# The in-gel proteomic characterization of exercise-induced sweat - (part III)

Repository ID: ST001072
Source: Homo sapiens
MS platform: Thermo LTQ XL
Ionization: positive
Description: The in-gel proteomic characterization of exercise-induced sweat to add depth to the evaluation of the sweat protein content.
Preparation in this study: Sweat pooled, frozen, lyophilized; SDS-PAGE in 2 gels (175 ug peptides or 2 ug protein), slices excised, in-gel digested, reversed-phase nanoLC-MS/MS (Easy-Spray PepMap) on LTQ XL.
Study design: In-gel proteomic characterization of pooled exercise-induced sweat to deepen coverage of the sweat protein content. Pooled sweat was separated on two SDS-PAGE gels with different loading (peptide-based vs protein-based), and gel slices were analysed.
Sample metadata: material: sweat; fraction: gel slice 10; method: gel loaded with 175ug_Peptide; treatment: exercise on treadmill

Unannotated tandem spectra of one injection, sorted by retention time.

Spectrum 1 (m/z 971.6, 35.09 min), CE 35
(595.2, 100.0)
(708.2, 63.0)
(726.4, 41.2)
(613.2, 35.0)
(496.3, 33.3)
(807.5, 17.7)
(825.4, 16.8)
(712.3, 14.7)
(482.1, 14.6)
(694.4, 14.4)
(458.4, 12.1)
(367.1, 11.1)
(681.4, 10.5)
(481.3, 9.1)
(953.6, 8.6)
(413.1, 8.4)
(658.4, 8.2)
(359.3, 7.8)

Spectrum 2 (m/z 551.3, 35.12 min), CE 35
(534.3, 100.0)
(533.2, 41.4)
(523.3, 29.3)
(252.1, 20.9)
(516.3, 13.0)
(438.2, 10.5)
(506.3, 9.8)
(347.2, 8.8)
(437.2, 7.7)
(363.2, 6.5)
(505.6, 5.0)
(532.5, 4.8)
(515.2, 4.5)
(249.0, 4.1)
(480.3, 4.1)
(381.1, 3.8)
(365.2, 3.8)
(419.2, 3.6)

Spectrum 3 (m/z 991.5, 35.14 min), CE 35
(973.5, 100.0)
(878.4, 87.5)
(974.6, 83.3)
(963.5, 62.2)
(860.4, 27.4)
(892.6, 14.8)
(946.7, 14.2)
(956.5, 12.6)
(664.4, 11.4)
(805.6, 11.4)
(551.3, 10.4)
(777.4, 10.1)
(876.6, 10.1)
(861.5, 9.1)
(692.4, 8.0)
(765.5, 7.3)
(945.9, 7.3)
(761.5, 7.2)

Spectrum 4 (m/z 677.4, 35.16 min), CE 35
(660.3, 100.0)
(659.3, 70.6)
(417.3, 50.0)
(658.6, 43.1)
(642.3, 41.0)
(375.1, 36.3)
(257.0, 31.8)
(400.3, 28.9)
(404.2, 28.8)
(472.1, 26.5)
(446.2, 26.2)
(333.1, 23.4)
(303.3, 23.0)
(232.2, 21.4)
(541.1, 21.2)
(530.4, 20.6)
(656.8, 17.4)
(401.3, 16.4)

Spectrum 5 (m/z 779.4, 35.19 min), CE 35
(762.4, 100.0)
(761.6, 79.4)
(664.4, 46.8)
(666.4, 45.8)
(751.4, 41.8)
(551.3, 39.2)
(480.2, 29.0)
(760.8, 23.7)
(744.4, 22.5)
(734.4, 17.1)
(647.4, 15.0)
(534.2, 14.8)
(437.2, 14.4)
(665.7, 10.7)
(646.4, 9.2)
(743.4, 9.0)
(648.4, 9.0)
(707.4, 7.4)

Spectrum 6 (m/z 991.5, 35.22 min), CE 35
(878.4, 100.0)
(973.8, 95.8)
(974.6, 85.6)
(963.5, 62.2)
(973.0, 33.2)
(860.5, 23.2)
(956.5, 22.1)
(946.5, 22.1)
(892.5, 18.3)
(664.3, 15.2)
(876.6, 13.9)
(805.4, 13.8)
(861.5, 10.0)
(862.6, 10.0)
(551.4, 9.4)
(761.5, 9.2)
(777.4, 7.5)
(763.5, 7.3)

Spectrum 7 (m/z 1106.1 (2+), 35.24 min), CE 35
(1088.7, 100.0)
(1091.6, 59.5)
(1333.7, 55.2)
(1547.8, 53.9)
(878.4, 45.8)
(1432.7, 43.0)
(991.6, 40.9)
(1087.5, 40.1)
(1220.6, 37.8)
(1092.7, 37.7)
(1548.8, 35.1)
(1334.7, 31.9)
(956.5, 30.4)
(1089.6, 29.9)
(779.5, 25.9)
(1433.7, 25.2)
(1809.0, 25.1)
(664.5, 23.4)

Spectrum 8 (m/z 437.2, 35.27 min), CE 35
(419.1, 100.0)
(409.3, 85.0)
(249.0, 61.2)
(267.1, 60.6)
(324.2, 18.7)
(221.1, 13.2)
(392.3, 10.1)
(352.1, 10.0)
(408.7, 9.3)
(251.2, 8.3)
(156.1, 7.4)
(290.2, 6.0)
(264.1, 5.9)
(393.2, 5.4)
(420.1, 5.1)
(263.1, 5.0)
(401.1, 4.8)
(306.2, 4.2)

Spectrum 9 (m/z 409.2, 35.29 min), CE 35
(392.2, 100.0)
(178.1, 97.4)
(391.1, 77.1)
(263.2, 60.3)
(206.0, 48.6)
(221.1, 15.9)
(365.2, 14.8)
(235.1, 13.1)
(239.1, 8.9)
(390.3, 8.9)
(296.2, 7.8)
(364.5, 6.9)
(373.1, 6.6)
(281.0, 6.4)
(389.0, 6.0)
(408.9, 5.6)
(366.1, 5.4)
(381.1, 5.3)

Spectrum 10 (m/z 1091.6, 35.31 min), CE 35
(1074.6, 100.0)
(928.5, 34.1)
(1073.6, 29.8)
(857.5, 27.9)
(1072.8, 23.3)
(840.3, 20.7)
(945.6, 19.5)
(516.4, 18.2)
(403.4, 17.7)
(774.3, 17.3)
(911.7, 17.0)
(927.7, 15.6)
(791.6, 15.4)
(672.3, 13.9)
(1056.6, 13.6)
(627.4, 13.0)
(798.4, 12.7)
(911.0, 12.2)

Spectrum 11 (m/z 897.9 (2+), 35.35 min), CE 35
(777.5, 100.0)
(690.4, 43.0)
(1000.4, 40.6)
(880.2, 34.9)
(447.3, 20.3)
(1018.5, 18.2)
(633.4, 14.4)
(1003.6, 13.8)
(1330.4, 13.5)
(1348.5, 12.8)
(1087.4, 10.4)
(887.4, 9.6)
(878.8, 9.5)
(778.4, 9.1)
(872.5, 8.7)
(867.0, 7.7)
(879.5, 6.9)
(1105.3, 6.2)

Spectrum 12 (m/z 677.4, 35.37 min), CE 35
(659.1, 100.0)
(417.3, 44.8)
(660.3, 43.4)
(642.4, 31.4)
(375.1, 19.8)
(472.2, 19.8)
(583.0, 19.5)
(446.4, 19.0)
(303.3, 16.9)
(257.2, 16.9)
(517.3, 16.7)
(400.3, 16.3)
(619.1, 15.9)
(641.1, 15.4)
(404.3, 15.3)
(657.0, 14.2)
(333.2, 13.6)
(563.1, 12.3)

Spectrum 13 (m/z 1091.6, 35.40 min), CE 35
(1074.4, 100.0)
(1073.4, 54.2)
(928.4, 44.2)
(857.5, 39.2)
(945.5, 38.2)
(403.4, 27.4)
(840.4, 23.6)
(672.3, 23.5)
(516.3, 22.5)
(910.6, 22.1)
(791.4, 20.9)
(911.5, 18.3)
(874.5, 18.1)
(1056.6, 17.1)
(663.4, 16.8)
(920.2, 16.5)
(774.4, 16.3)
(1072.4, 15.5)

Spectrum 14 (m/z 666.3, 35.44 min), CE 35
(648.4, 100.0)
(649.3, 76.3)
(647.5, 54.9)
(480.2, 45.7)
(551.3, 41.9)
(631.4, 31.4)
(438.2, 25.0)
(637.5, 23.7)
(552.2, 18.8)
(630.6, 18.5)
(553.2, 18.2)
(638.5, 16.3)
(620.1, 13.3)
(306.2, 11.8)
(324.2, 10.6)
(621.3, 10.0)
(534.2, 10.0)
(629.8, 9.4)

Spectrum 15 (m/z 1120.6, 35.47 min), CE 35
(1102.7, 100.0)
(1103.6, 64.9)
(1007.5, 59.2)
(1092.6, 51.6)
(878.5, 28.0)
(1101.7, 20.8)
(991.6, 18.5)
(989.5, 15.4)
(1075.5, 15.3)
(1085.5, 13.4)
(1021.4, 13.0)
(1084.5, 11.9)
(779.3, 10.7)
(860.4, 9.7)
(893.5, 9.4)
(692.6, 9.4)
(765.4, 8.4)
(664.5, 8.2)

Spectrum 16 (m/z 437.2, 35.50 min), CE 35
(419.1, 100.0)
(409.3, 89.6)
(249.1, 58.2)
(267.0, 49.4)
(324.1, 20.1)
(352.2, 11.5)
(418.4, 10.5)
(420.1, 9.8)
(156.1, 8.5)
(251.1, 8.3)
(392.2, 8.1)
(221.1, 8.1)
(391.1, 6.8)
(264.1, 5.5)
(290.2, 5.3)
(393.1, 4.9)
(401.2, 4.8)
(342.9, 4.2)

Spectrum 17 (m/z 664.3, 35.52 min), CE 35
(647.4, 100.0)
(646.6, 87.4)
(645.8, 43.1)
(636.4, 40.8)
(517.3, 23.4)
(403.4, 23.0)
(551.4, 19.6)
(629.4, 19.1)
(619.4, 18.2)
(628.2, 17.8)
(404.2, 16.9)
(472.2, 15.7)
(446.3, 13.8)
(375.1, 13.3)
(500.2, 10.6)
(257.1, 9.9)
(289.1, 9.2)
(347.3, 8.4)

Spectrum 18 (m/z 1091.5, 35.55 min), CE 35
(1074.6, 100.0)
(1073.6, 39.9)
(928.4, 39.1)
(910.4, 29.1)
(840.5, 28.8)
(945.5, 28.3)
(663.4, 27.8)
(857.4, 27.5)
(672.2, 26.8)
(911.5, 26.0)
(403.3, 24.8)
(1056.5, 19.2)
(1072.8, 18.8)
(874.4, 17.8)
(920.4, 17.3)
(774.4, 17.2)
(516.4, 15.5)
(727.1, 15.0)

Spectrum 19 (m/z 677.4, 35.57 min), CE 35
(659.2, 100.0)
(660.3, 52.6)
(417.3, 39.3)
(642.4, 37.2)
(446.1, 21.3)
(583.0, 17.2)
(375.2, 16.8)
(232.1, 16.7)
(562.8, 16.5)
(472.2, 16.2)
(563.9, 15.4)
(303.4, 15.2)
(404.3, 15.1)
(400.2, 14.1)
(641.0, 14.1)
(656.9, 13.2)
(257.2, 12.8)
(333.3, 12.5)

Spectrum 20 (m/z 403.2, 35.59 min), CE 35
(386.3, 100.0)
(385.1, 48.6)
(257.1, 18.0)
(384.4, 15.9)
(186.1, 14.2)
(218.1, 13.0)
(368.1, 12.4)
(387.1, 9.1)
(239.1, 6.6)
(359.1, 6.4)
(289.2, 5.3)
(402.9, 5.0)
(147.1, 4.9)
(388.1, 4.4)
(200.1, 3.9)
(129.1, 3.9)
(394.2, 3.7)
(367.0, 3.6)

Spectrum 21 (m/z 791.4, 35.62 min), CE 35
(774.5, 100.0)
(773.7, 54.3)
(772.8, 16.1)
(557.3, 12.4)
(754.8, 6.1)
(676.8, 5.8)
(645.4, 4.9)
(755.5, 4.3)
(627.3, 3.5)
(628.3, 3.2)
(668.9, 3.1)
(756.4, 2.9)
(771.0, 2.4)
(778.6, 2.3)
(655.0, 2.2)
(516.4, 2.2)
(757.4, 2.1)
(696.9, 2.0)

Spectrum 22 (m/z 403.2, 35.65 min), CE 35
(386.2, 100.0)
(385.1, 50.9)
(257.1, 21.1)
(384.3, 15.2)
(186.0, 14.4)
(218.2, 12.4)
(368.2, 10.1)
(387.2, 7.3)
(359.1, 6.0)
(289.1, 6.0)
(147.1, 5.7)
(169.0, 5.4)
(239.0, 5.4)
(388.0, 4.7)
(383.1, 4.3)
(367.0, 4.1)
(403.1, 4.0)
(200.2, 3.5)

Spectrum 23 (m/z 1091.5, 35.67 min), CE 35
(1074.6, 100.0)
(1072.9, 45.1)
(928.4, 35.6)
(857.7, 33.9)
(1073.6, 31.2)
(911.4, 27.5)
(874.5, 26.3)
(672.4, 25.7)
(945.4, 21.3)
(910.4, 20.6)
(516.4, 19.8)
(920.4, 18.9)
(663.3, 18.8)
(403.4, 17.8)
(840.4, 17.8)
(774.4, 15.3)
(1056.7, 14.9)
(786.3, 14.3)

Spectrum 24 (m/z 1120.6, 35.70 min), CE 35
(1102.5, 100.0)
(1103.7, 81.2)
(1007.6, 53.4)
(1092.7, 37.7)
(878.4, 26.4)
(991.6, 23.9)
(1021.6, 15.2)
(1085.6, 13.8)
(1005.6, 13.3)
(989.4, 12.6)
(1006.9, 12.4)
(1084.3, 12.2)
(779.5, 12.2)
(1075.7, 11.3)
(860.4, 10.5)
(664.4, 9.2)
(983.6, 9.1)
(973.6, 8.9)

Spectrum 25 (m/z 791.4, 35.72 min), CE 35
(774.5, 100.0)
(773.5, 45.0)
(557.3, 8.2)
(772.7, 6.7)
(676.8, 5.2)
(755.2, 5.1)
(645.4, 4.3)
(756.3, 2.6)
(778.5, 2.5)
(556.5, 2.4)
(757.3, 2.4)
(627.9, 2.4)
(696.9, 2.3)
(731.7, 2.2)
(403.3, 2.2)
(583.2, 2.1)
(745.0, 2.0)
(747.3, 2.0)

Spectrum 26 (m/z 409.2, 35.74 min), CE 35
(391.1, 100.0)
(178.1, 96.5)
(392.2, 88.0)
(263.1, 55.7)
(206.0, 41.1)
(221.0, 14.8)
(365.1, 14.5)
(390.3, 13.3)
(235.2, 11.4)
(296.1, 9.8)
(373.1, 7.8)
(388.9, 7.8)
(314.9, 7.2)
(239.2, 6.2)
(381.2, 5.7)
(366.1, 5.5)
(367.8, 5.4)
(364.3, 5.3)

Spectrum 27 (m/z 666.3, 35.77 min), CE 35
(648.4, 100.0)
(649.4, 61.6)
(647.6, 55.5)
(551.3, 50.1)
(631.4, 33.4)
(480.3, 32.2)
(637.4, 21.8)
(438.1, 21.6)
(638.5, 19.2)
(552.3, 17.6)
(630.5, 14.6)
(629.7, 13.0)
(620.4, 11.9)
(553.4, 10.7)
(571.9, 9.7)
(252.1, 9.0)
(621.3, 8.1)
(324.2, 7.9)

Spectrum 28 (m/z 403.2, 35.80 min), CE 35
(386.2, 100.0)
(385.1, 55.0)
(257.1, 22.1)
(186.0, 20.1)
(218.2, 14.3)
(387.0, 13.0)
(384.3, 12.5)
(368.3, 7.9)
(359.1, 7.6)
(388.1, 6.7)
(147.1, 6.0)
(367.0, 5.9)
(129.1, 5.5)
(383.1, 4.6)
(403.0, 4.4)
(289.1, 4.3)
(239.0, 4.1)
(240.1, 4.0)

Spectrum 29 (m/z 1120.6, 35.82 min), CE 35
(1102.6, 100.0)
(1103.7, 81.2)
(1007.4, 57.7)
(1092.7, 40.7)
(1101.7, 31.7)
(1021.7, 22.0)
(991.7, 21.9)
(1075.6, 17.9)
(878.7, 16.3)
(860.4, 15.6)
(1084.8, 15.3)
(989.5, 14.6)
(906.6, 12.3)
(765.5, 9.9)
(1074.7, 9.8)
(1085.5, 8.4)
(793.4, 8.3)
(1083.9, 8.1)

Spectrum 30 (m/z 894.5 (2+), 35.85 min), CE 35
(1002.6, 100.0)
(1131.5, 59.4)
(768.3, 25.9)
(875.6, 25.6)
(1230.8, 24.6)
(876.3, 21.2)
(1641.7, 18.8)
(786.3, 16.8)
(750.5, 11.1)
(657.3, 10.5)
(1359.7, 9.7)
(758.1, 8.8)
(639.5, 8.5)
(779.8, 7.6)
(857.9, 7.6)
(489.3, 7.1)
(877.1, 7.1)
(1299.6, 6.9)

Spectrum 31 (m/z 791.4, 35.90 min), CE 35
(774.4, 100.0)
(773.5, 53.0)
(772.8, 15.6)
(557.3, 9.6)
(676.8, 6.6)
(645.6, 4.6)
(770.7, 4.6)
(628.3, 4.3)
(697.1, 3.9)
(755.0, 3.8)
(744.9, 3.6)
(627.3, 3.3)
(778.7, 3.2)
(755.6, 2.9)
(655.1, 2.9)
(668.8, 2.9)
(556.4, 2.9)
(753.0, 2.5)

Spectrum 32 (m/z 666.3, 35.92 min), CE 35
(648.3, 100.0)
(649.4, 40.4)
(551.3, 38.9)
(631.3, 32.7)
(647.3, 30.3)
(480.2, 29.3)
(637.4, 20.3)
(438.2, 13.6)
(620.4, 13.4)
(630.4, 11.6)
(553.1, 11.4)
(638.3, 10.0)
(552.2, 10.0)
(323.9, 10.0)
(572.1, 8.9)
(629.7, 8.5)
(621.4, 7.8)
(534.4, 6.4)

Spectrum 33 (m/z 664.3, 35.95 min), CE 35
(646.1, 100.0)
(647.4, 77.9)
(636.5, 24.3)
(517.3, 18.6)
(403.4, 17.7)
(551.3, 17.4)
(404.2, 14.7)
(619.4, 14.3)
(446.2, 13.6)
(629.4, 13.2)
(628.6, 10.8)
(375.1, 9.2)
(472.2, 9.0)
(627.8, 8.8)
(257.2, 8.1)
(386.3, 6.5)
(500.5, 6.4)
(618.6, 5.7)

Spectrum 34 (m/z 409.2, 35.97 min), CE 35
(391.2, 100.0)
(178.2, 85.9)
(392.2, 83.8)
(263.1, 51.0)
(206.0, 36.3)
(390.6, 34.5)
(365.1, 18.2)
(235.2, 12.7)
(408.9, 12.4)
(315.0, 9.8)
(221.0, 9.4)
(239.2, 8.8)
(389.0, 8.1)
(364.3, 7.5)
(366.1, 6.8)
(381.2, 6.7)
(373.1, 6.5)
(296.1, 6.3)

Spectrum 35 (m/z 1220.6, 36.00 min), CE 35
(1202.7, 100.0)
(1202.0, 36.3)
(687.3, 16.7)
(985.5, 14.7)
(1185.6, 12.5)
(1203.5, 12.2)
(986.5, 7.8)
(1091.5, 7.3)
(403.5, 5.6)
(791.4, 5.5)
(539.9, 5.3)
(800.2, 5.2)
(1074.5, 4.7)
(1184.3, 4.5)
(1057.4, 4.4)
(1039.6, 3.9)
(688.3, 3.7)
(818.4, 3.5)

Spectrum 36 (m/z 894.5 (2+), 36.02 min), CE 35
(1002.6, 100.0)
(1131.7, 49.6)
(875.6, 33.1)
(876.6, 30.7)
(768.3, 28.6)
(1230.8, 26.6)
(639.3, 14.9)
(857.9, 14.1)
(786.4, 12.5)
(780.1, 10.8)
(758.0, 9.8)
(750.6, 8.8)
(847.9, 8.3)
(1642.0, 8.2)
(787.3, 7.2)
(834.0, 7.0)
(657.2, 6.5)
(1428.8, 6.5)

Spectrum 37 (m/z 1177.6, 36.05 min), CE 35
(1159.7, 100.0)
(1064.5, 72.4)
(1160.7, 67.7)
(878.6, 55.0)
(1149.5, 45.7)
(1102.7, 30.5)
(1158.8, 24.6)
(1062.7, 24.1)
(1078.6, 21.7)
(1142.8, 16.4)
(991.6, 15.2)
(1141.4, 13.3)
(761.3, 12.8)
(850.6, 11.6)
(1048.7, 11.6)
(664.5, 11.3)
(1132.4, 11.0)
(947.6, 10.4)

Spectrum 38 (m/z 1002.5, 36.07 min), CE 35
(856.4, 100.0)
(984.5, 92.2)
(985.5, 49.2)
(703.6, 45.5)
(983.8, 36.5)
(838.4, 28.8)
(740.3, 26.7)
(643.3, 25.9)
(839.4, 24.5)
(887.8, 24.4)
(821.3, 23.5)
(966.0, 22.5)
(489.3, 21.3)
(757.3, 20.7)
(739.4, 17.8)
(818.5, 14.2)
(966.8, 11.9)
(982.1, 11.8)

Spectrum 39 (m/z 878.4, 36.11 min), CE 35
(861.5, 100.0)
(860.4, 98.1)
(850.4, 67.1)
(765.5, 49.0)
(843.4, 18.3)
(761.4, 16.8)
(779.5, 13.7)
(664.3, 13.5)
(551.2, 13.4)
(833.5, 12.5)
(692.3, 12.0)
(764.7, 10.4)
(832.8, 9.7)
(763.5, 9.1)
(650.4, 8.3)
(749.4, 7.3)
(666.3, 6.7)
(741.5, 6.3)

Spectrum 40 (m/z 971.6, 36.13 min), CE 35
(595.2, 100.0)
(708.2, 59.6)
(726.3, 36.5)
(613.4, 36.3)
(496.3, 24.7)
(825.5, 18.0)
(458.4, 13.9)
(807.6, 13.8)
(694.2, 13.1)
(482.3, 12.2)
(953.6, 12.0)
(712.4, 11.8)
(526.4, 11.6)
(514.2, 11.5)
(698.4, 10.5)
(481.4, 9.8)
(367.1, 8.6)
(681.3, 8.3)

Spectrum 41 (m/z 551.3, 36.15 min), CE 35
(534.3, 100.0)
(533.2, 64.4)
(523.2, 30.4)
(252.1, 20.9)
(516.2, 16.8)
(506.4, 16.0)
(438.2, 14.5)
(347.3, 10.9)
(532.3, 9.4)
(437.3, 9.0)
(515.1, 7.3)
(363.2, 6.9)
(381.2, 5.7)
(531.0, 5.1)
(480.1, 5.0)
(249.1, 4.7)
(365.1, 4.1)
(457.0, 4.1)

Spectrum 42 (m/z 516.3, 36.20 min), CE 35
(498.0, 100.0)
(499.2, 53.0)
(299.0, 40.6)
(257.2, 20.0)
(289.2, 19.5)
(370.1, 18.1)
(472.0, 14.5)
(480.0, 14.4)
(497.2, 13.4)
(228.1, 13.0)
(403.3, 11.4)
(488.1, 10.6)
(342.3, 9.2)
(469.9, 9.0)
(473.0, 8.1)
(422.0, 7.8)
(423.1, 7.7)
(496.0, 7.6)

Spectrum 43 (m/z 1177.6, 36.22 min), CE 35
(1159.6, 100.0)
(1160.5, 64.3)
(878.4, 62.9)
(1064.6, 58.1)
(1149.5, 49.5)
(991.3, 29.1)
(860.4, 27.6)
(1102.5, 27.3)
(1141.1, 20.2)
(1142.2, 17.5)
(973.7, 17.1)
(1062.5, 16.7)
(835.4, 14.9)
(551.4, 14.1)
(1078.3, 14.1)
(1074.8, 13.8)
(761.0, 12.1)
(935.6, 11.0)

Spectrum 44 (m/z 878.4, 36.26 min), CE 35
(861.4, 100.0)
(860.5, 93.3)
(850.5, 68.6)
(765.4, 48.4)
(843.5, 19.1)
(833.5, 18.0)
(761.3, 17.3)
(779.5, 15.5)
(764.8, 15.2)
(664.3, 14.0)
(859.6, 12.5)
(551.3, 11.7)
(692.6, 9.6)
(763.6, 9.1)
(579.3, 8.8)
(749.4, 7.9)
(480.3, 7.9)
(842.7, 7.7)

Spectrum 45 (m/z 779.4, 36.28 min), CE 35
(762.4, 100.0)
(761.5, 81.8)
(664.4, 53.9)
(666.3, 51.9)
(751.3, 44.4)
(551.3, 37.6)
(480.3, 25.3)
(760.7, 24.8)
(744.4, 20.6)
(647.4, 16.9)
(734.5, 14.9)
(534.2, 14.7)
(437.2, 12.3)
(646.4, 9.2)
(648.4, 8.7)
(591.3, 8.0)
(733.6, 7.9)
(743.6, 6.8)

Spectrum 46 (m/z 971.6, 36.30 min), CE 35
(595.3, 100.0)
(708.3, 75.7)
(726.3, 46.6)
(613.2, 44.0)
(496.3, 28.9)
(807.4, 23.5)
(694.2, 19.7)
(482.1, 19.4)
(953.5, 16.4)
(594.6, 14.5)
(712.4, 14.4)
(681.4, 13.4)
(458.4, 12.7)
(825.6, 11.7)
(952.8, 10.2)
(514.3, 9.4)
(667.3, 9.4)
(367.1, 8.8)

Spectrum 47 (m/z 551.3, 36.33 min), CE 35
(534.2, 100.0)
(533.2, 75.1)
(523.3, 27.7)
(252.1, 21.9)
(506.3, 17.8)
(438.2, 13.2)
(516.3, 12.9)
(437.1, 12.1)
(532.4, 11.7)
(515.3, 11.4)
(507.0, 8.2)
(347.2, 7.9)
(363.2, 7.2)
(381.1, 6.8)
(531.0, 5.9)
(365.3, 5.6)
(457.1, 5.4)
(522.6, 5.3)

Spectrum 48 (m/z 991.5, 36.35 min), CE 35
(974.7, 100.0)
(878.4, 91.3)
(973.6, 89.4)
(963.6, 66.0)
(860.4, 22.9)
(956.5, 19.6)
(892.4, 19.3)
(972.6, 16.4)
(876.6, 13.0)
(963.0, 11.3)
(946.5, 10.2)
(777.5, 10.1)
(664.4, 8.6)
(862.6, 8.5)
(763.3, 7.6)
(551.4, 7.3)
(850.5, 6.9)
(874.6, 6.6)

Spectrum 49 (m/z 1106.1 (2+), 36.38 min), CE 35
(1088.5, 100.0)
(1091.6, 82.3)
(1333.7, 77.0)
(1089.5, 71.8)
(1548.8, 68.6)
(1547.8, 68.0)
(1220.5, 52.9)
(991.5, 52.5)
(1432.6, 51.7)
(1087.5, 49.8)
(878.3, 46.9)
(956.6, 43.5)
(779.3, 42.6)
(934.5, 40.0)
(1334.7, 33.2)
(1809.0, 31.9)
(664.4, 31.8)
(1774.6, 30.4)

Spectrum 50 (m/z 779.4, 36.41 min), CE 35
(762.4, 100.0)
(761.4, 93.3)
(664.5, 51.6)
(666.4, 46.5)
(751.4, 43.5)
(551.2, 36.8)
(480.2, 27.8)
(744.3, 21.6)
(734.5, 18.6)
(647.3, 17.3)
(760.7, 14.1)
(534.3, 13.6)
(743.3, 10.3)
(646.3, 10.2)
(733.4, 10.1)
(437.2, 9.8)
(648.3, 7.5)
(707.5, 7.4)

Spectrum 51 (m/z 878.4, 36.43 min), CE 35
(861.5, 100.0)
(860.5, 76.6)
(850.6, 51.9)
(765.5, 46.5)
(859.8, 19.4)
(843.4, 18.9)
(833.5, 17.0)
(761.4, 16.8)
(664.4, 13.6)
(779.5, 12.3)
(764.7, 11.4)
(692.4, 11.0)
(763.5, 10.4)
(551.2, 9.1)
(666.4, 8.9)
(579.4, 7.4)
(749.5, 7.2)
(651.4, 5.8)

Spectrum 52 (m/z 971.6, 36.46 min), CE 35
(595.1, 100.0)
(708.4, 59.0)
(726.3, 38.0)
(613.3, 36.4)
(905.3, 27.6)
(496.3, 26.8)
(825.4, 23.1)
(878.4, 16.7)
(896.2, 15.7)
(807.4, 15.1)
(953.1, 13.1)
(953.9, 12.8)
(848.3, 12.6)
(681.4, 12.5)
(482.1, 11.8)
(694.3, 11.2)
(458.5, 10.9)
(897.0, 9.7)

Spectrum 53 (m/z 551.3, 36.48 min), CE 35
(534.2, 100.0)
(533.2, 70.6)
(523.3, 26.0)
(252.1, 22.1)
(516.3, 12.6)
(506.3, 12.2)
(532.3, 11.1)
(438.2, 10.5)
(437.1, 10.4)
(347.1, 9.4)
(515.0, 8.7)
(456.9, 8.0)
(381.3, 7.4)
(249.1, 6.6)
(419.1, 5.8)
(507.2, 5.7)
(363.2, 4.4)
(505.2, 4.2)

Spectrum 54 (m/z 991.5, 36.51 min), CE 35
(973.4, 100.0)
(974.5, 87.9)
(878.4, 79.5)
(963.6, 53.3)
(892.4, 18.3)
(946.4, 15.7)
(876.5, 13.6)
(860.8, 13.3)
(956.5, 12.0)
(763.4, 8.1)
(692.4, 7.7)
(859.9, 7.4)
(955.3, 7.3)
(805.5, 7.1)
(761.3, 7.0)
(764.4, 6.6)
(664.3, 6.4)
(777.4, 6.4)

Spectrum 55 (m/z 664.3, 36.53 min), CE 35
(647.4, 100.0)
(646.3, 92.1)
(636.4, 42.6)
(551.3, 24.9)
(645.4, 17.4)
(628.1, 16.0)
(629.3, 15.6)
(619.3, 15.6)
(403.3, 12.4)
(404.2, 11.4)
(549.9, 10.2)
(517.3, 9.9)
(472.3, 8.1)
(446.0, 7.1)
(500.2, 6.8)
(620.3, 6.4)
(535.3, 6.1)
(569.9, 6.1)

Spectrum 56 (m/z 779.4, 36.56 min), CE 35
(762.4, 100.0)
(761.4, 76.7)
(664.4, 48.4)
(666.3, 42.5)
(751.4, 41.0)
(551.3, 34.7)
(480.3, 25.9)
(744.4, 21.5)
(760.7, 16.0)
(734.4, 15.1)
(534.3, 13.8)
(647.4, 13.2)
(437.3, 13.1)
(646.5, 9.5)
(733.5, 9.0)
(636.3, 8.5)
(665.5, 7.9)
(591.2, 7.8)

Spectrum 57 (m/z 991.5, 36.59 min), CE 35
(973.4, 100.0)
(974.4, 72.3)
(878.4, 62.4)
(963.5, 48.2)
(892.5, 16.8)
(946.5, 16.1)
(860.5, 14.2)
(924.8, 12.8)
(956.6, 9.7)
(777.4, 9.3)
(664.3, 8.1)
(862.4, 7.4)
(876.7, 7.2)
(551.4, 6.6)
(805.5, 6.2)
(972.6, 6.2)
(927.6, 6.0)
(982.1, 6.0)

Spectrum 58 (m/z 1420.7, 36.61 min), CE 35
(1403.7, 100.0)
(1402.7, 71.6)
(1392.8, 34.2)
(1307.6, 31.1)
(1385.7, 21.2)
(1384.6, 11.2)
(1291.7, 11.1)
(1376.6, 11.0)
(1321.6, 10.1)
(1290.6, 9.2)
(1375.8, 9.0)
(991.6, 8.2)
(1120.6, 8.1)
(878.3, 7.8)
(1289.6, 7.5)
(1386.7, 7.4)
(1079.5, 7.0)
(1274.4, 6.0)

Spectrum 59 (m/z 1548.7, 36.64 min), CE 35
(1531.8, 100.0)
(1530.8, 68.5)
(1520.7, 30.3)
(1513.7, 29.2)
(1435.8, 18.3)
(1120.6, 16.6)
(1503.8, 12.7)
(878.4, 12.0)
(1449.7, 10.3)
(1306.6, 8.1)
(1502.7, 8.0)
(1417.2, 7.7)
(991.5, 7.4)
(1514.7, 7.3)
(1420.8, 7.2)
(1432.7, 6.9)
(1249.6, 6.5)
(1231.3, 6.3)

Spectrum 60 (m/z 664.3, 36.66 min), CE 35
(647.3, 100.0)
(646.3, 90.2)
(636.4, 39.0)
(619.2, 21.3)
(551.3, 20.0)
(629.2, 16.9)
(628.1, 15.3)
(645.4, 14.3)
(446.2, 10.2)
(404.2, 9.9)
(403.3, 8.9)
(472.2, 8.4)
(517.3, 8.4)
(500.2, 7.3)
(579.1, 7.0)
(257.2, 6.7)
(550.1, 6.1)
(644.2, 6.0)
